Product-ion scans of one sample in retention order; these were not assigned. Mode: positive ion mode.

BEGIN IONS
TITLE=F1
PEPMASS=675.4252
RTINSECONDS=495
675.4249 100
355.1788 58
341.1975 47
673.4102 44
357.1948 21
356.1841 19
339.1804 19
359.2095 17
371.1744 16
343.2111 16
389.1856 16
373.1910 15
343.1774 15
387.1701 13
325.2027 12
672.4141 12
315.1445 10
547.5268 9
529.5170 9
342.2042 9
301.1635 8
250.1657 7
END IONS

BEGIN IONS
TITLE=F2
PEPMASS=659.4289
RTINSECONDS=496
371.1735 100
657.4179 49
659.4272 44
355.1779 30
372.1788 27
339.1832 24
341.1985 23
373.1879 21
357.1953 16
656.5768 16
327.1810 14
356.1826 13
343.2126 12
656.4133 11
340.1891 8
311.1868 8
343.1781 7
325.2032 7
374.1904 6
375.2046 6
359.2097 5
342.2031 5
END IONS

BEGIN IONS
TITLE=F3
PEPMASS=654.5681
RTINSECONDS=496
654.5673 100
371.1752 30
355.1781 18
84.9951 18
339.1811 15
339.2439 11
341.1973 9
652.5510 7
357.1937 6
373.1924 6
337.1696 5
340.1884 4
338.1743 4
356.1819 4
385.1528 4
327.1832 4
144.0760 4
119.0569 3
269.2125 3
372.1750 3
239.2224 3
398.3210 3
END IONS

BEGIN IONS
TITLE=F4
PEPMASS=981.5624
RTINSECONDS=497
981.5614 100
731.3656 4
679.3329 3
653.3116 2
732.3655 2
979.6397 1
978.6283 1
654.3169 1
978.6899 1
680.3356 1
705.3498 1
184.0520 1
159.0960 1
977.6538 1
185.1102 1
979.5925 1
819.5108 1
343.1819 1
733.3762 1
107.0554 1
372.1783 1
333.1653 1
END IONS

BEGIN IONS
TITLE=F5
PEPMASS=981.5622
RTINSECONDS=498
981.5607 100
731.3631 5
653.3123 4
819.5018 2
732.3690 2
679.3295 1
979.5779 1
979.6475 1
184.0524 1
654.3198 1
978.6616 1
659.4282 1
299.1887 1
347.0855 1
359.2103 1
281.1801 1
315.1763 1
661.4393 1
978.6160 1
371.1653 1
373.1909 1
147.0919 1
END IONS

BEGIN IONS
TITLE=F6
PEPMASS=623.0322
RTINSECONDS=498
623.0317 100
540.0048 80
477.9859 30
558.0153 27
475.9897 19
393.9633 19
455.9838 14
413.9705 12
541.0063 10
415.9673 9
331.9421 8
351.9504 7
338.1739 6
289.9301 6
478.9843 5
337.1678 5
339.1819 5
457.9804 5
353.9482 4
395.9594 4
END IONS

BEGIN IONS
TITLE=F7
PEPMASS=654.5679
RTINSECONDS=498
654.5674 100
355.1786 14
371.1748 13
339.2441 12
84.9952 12
339.1828 9
652.5497 5
357.1924 3
340.1891 3
337.1666 3
341.1974 3
356.1849 3
144.0768 3
373.1914 3
237.2023 3
340.2433 3
239.2204 2
398.3188 2
325.2030 2
651.4067 2
269.1605 2
257.2325 2
END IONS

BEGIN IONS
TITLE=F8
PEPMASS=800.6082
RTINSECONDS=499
800.6075 100
184.0520 51
104.0762 16
132.0750 9
185.0553 5
798.6376 3
797.6378 2
798.5774 2
178.0872 2
END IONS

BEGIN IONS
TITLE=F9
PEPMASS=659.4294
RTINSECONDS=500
371.1748 100
659.4292 87
657.4185 28
355.1791 26
372.1776 26
373.1873 17
327.1827 15
357.1939 12
339.1848 11
341.1983 10
656.5728 9
356.1827 9
343.2130 7
656.4144 5
327.1447 5
325.2050 5
343.1794 5
374.1937 4
340.1891 4
328.1853 3
327.2181 3
359.2097 3
END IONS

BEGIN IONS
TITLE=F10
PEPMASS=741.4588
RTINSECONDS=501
741.4576 100
184.0520 31
491.2588 29
492.2613 8
307.2148 4
185.0552 2
135.0901 1
215.1598 1
469.2761 1
493.2640 1
355.1796 1
555.4998 1
738.5422 1
END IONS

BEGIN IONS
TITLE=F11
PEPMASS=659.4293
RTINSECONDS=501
659.4298 100
371.1742 27
657.4176 16
355.1791 9
373.1889 7
339.1821 6
341.1996 6
656.4130 5
357.1939 5
372.1779 5
327.1817 5
656.5733 4
356.1826 3
638.4113 3
343.2125 3
340.1875 3
343.1802 2
375.2065 2
359.2109 2
325.2019 2
639.4089 2
374.1968 1
END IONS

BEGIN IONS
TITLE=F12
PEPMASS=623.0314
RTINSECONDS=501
623.0315 100
540.0045 86
477.9856 32
558.0149 30
475.9904 20
393.9618 17
455.9810 14
415.9660 13
413.9702 12
541.0086 9
331.9436 8
351.9512 8
289.9305 5
457.9790 5
353.9447 4
269.9249 4
333.9385 4
287.9327 4
329.9484 4
395.9590 4
338.1747 4
END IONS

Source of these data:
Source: Sarcophyton trocheliophorum
Acquired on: maXis
Preparation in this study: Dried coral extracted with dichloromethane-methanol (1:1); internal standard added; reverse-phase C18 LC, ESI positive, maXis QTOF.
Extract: dichloromethane-methanol (1:1)
Method: C18 reverse phase, ESI positive, maXis
Material: soft coral tissue, dried
Latitude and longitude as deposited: 7.54 N, 134.47 E
Project: Sarcophyton coral samples from Palau
